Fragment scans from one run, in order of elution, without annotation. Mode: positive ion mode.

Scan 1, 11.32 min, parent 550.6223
80.949 (0.180)
133.082 (0.232)
150.013 (0.183)
194.025 (0.180)
217.043 (0.177)
314.267 (0.183)
338.884 (0.200)
384.964 (0.186)
547.362 (0.183)
550.630 (1.000)

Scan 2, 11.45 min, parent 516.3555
80.080 (0.311)
107.972 (0.325)
176.065 (0.553)
223.134 (0.286)
311.280 (0.320)
411.278 (0.374)
448.689 (0.306)
458.971 (0.277)
469.331 (0.296)
516.359 (1.000)

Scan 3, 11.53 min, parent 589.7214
145.079 (0.144)
166.100 (0.165)
216.926 (0.352)
218.924 (0.245)
283.272 (0.238)
315.018 (0.137)
395.738 (0.146)
450.983 (0.150)
456.161 (0.137)
587.548 (1.000)

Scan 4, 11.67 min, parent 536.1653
149.043 (0.357)
167.056 (0.327)
184.888 (0.188)
209.027 (0.192)
281.050 (0.217)
282.289 (0.288)
299.065 (1.000)
300.062 (0.261)
344.974 (0.261)
415.030 (0.229)

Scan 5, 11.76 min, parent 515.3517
82.939 (0.141)
106.966 (0.143)
150.994 (0.143)
184.895 (0.372)
361.975 (0.169)
381.800 (0.150)
386.980 (0.150)
469.200 (0.169)
470.967 (0.146)
515.348 (1.000)

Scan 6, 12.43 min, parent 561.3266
90.982 (0.152)
154.134 (0.106)
189.058 (0.131)
342.883 (0.113)
376.938 (0.122)
402.131 (0.108)
515.331 (0.201)
559.383 (0.638)
559.514 (1.000)
561.327 (0.703)

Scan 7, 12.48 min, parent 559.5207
158.958 (0.578)
162.995 (0.657)
226.948 (0.941)
254.995 (0.921)
330.845 (0.627)
352.900 (0.657)
356.093 (0.843)
379.211 (0.627)
426.790 (0.598)
557.442 (1.000)

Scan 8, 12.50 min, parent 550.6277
87.046 (0.134)
158.962 (0.137)
176.079 (0.137)
227.880 (0.139)
309.005 (0.139)
312.042 (0.153)
365.956 (0.137)
395.992 (0.167)
481.493 (0.146)
550.634 (1.000)

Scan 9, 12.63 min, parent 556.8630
176.070 (0.747)
226.950 (1.000)
227.952 (0.747)
266.907 (0.703)
287.995 (0.714)
297.046 (0.901)
419.999 (0.692)
437.209 (0.769)
527.390 (0.692)
539.432 (0.978)

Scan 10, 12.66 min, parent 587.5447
148.934 (0.134)
184.909 (0.122)
226.951 (0.148)
239.093 (0.130)
284.814 (0.132)
295.085 (0.134)
312.986 (0.126)
416.880 (0.178)
459.272 (0.142)
587.545 (1.000)

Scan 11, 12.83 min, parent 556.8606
200.945 (0.452)
216.926 (0.514)
226.948 (1.000)
256.874 (0.380)
266.992 (0.380)
269.075 (0.391)
294.941 (0.380)
318.986 (0.447)
352.904 (0.503)
553.356 (0.363)

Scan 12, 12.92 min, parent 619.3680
90.980 (0.141)
120.989 (0.170)
134.997 (0.170)
208.063 (0.150)
226.946 (0.247)
244.089 (0.143)
382.961 (0.141)
449.189 (0.152)
617.696 (0.150)
619.365 (1.000)

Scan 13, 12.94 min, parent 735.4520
184.071 (0.166)
222.152 (0.156)
226.944 (0.202)
242.057 (0.144)
270.973 (0.127)
531.787 (0.139)
537.390 (0.262)
650.989 (0.132)
665.468 (0.135)
735.451 (1.000)

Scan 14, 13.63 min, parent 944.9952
102.050 (0.379)
273.906 (0.374)
290.927 (0.406)
324.900 (0.374)
461.802 (0.429)
637.567 (0.352)
783.325 (0.429)
903.984 (0.379)
936.202 (0.406)
944.999 (1.000)

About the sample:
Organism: Mus musculus
Mass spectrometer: maXis
This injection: extract: ethanol-water (9:1); method: extraction ethanol-water (9:1); C18 positive ESI; sex: female; genotype: specific pathogen free; health: healthy
Title: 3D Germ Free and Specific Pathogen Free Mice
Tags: mouse
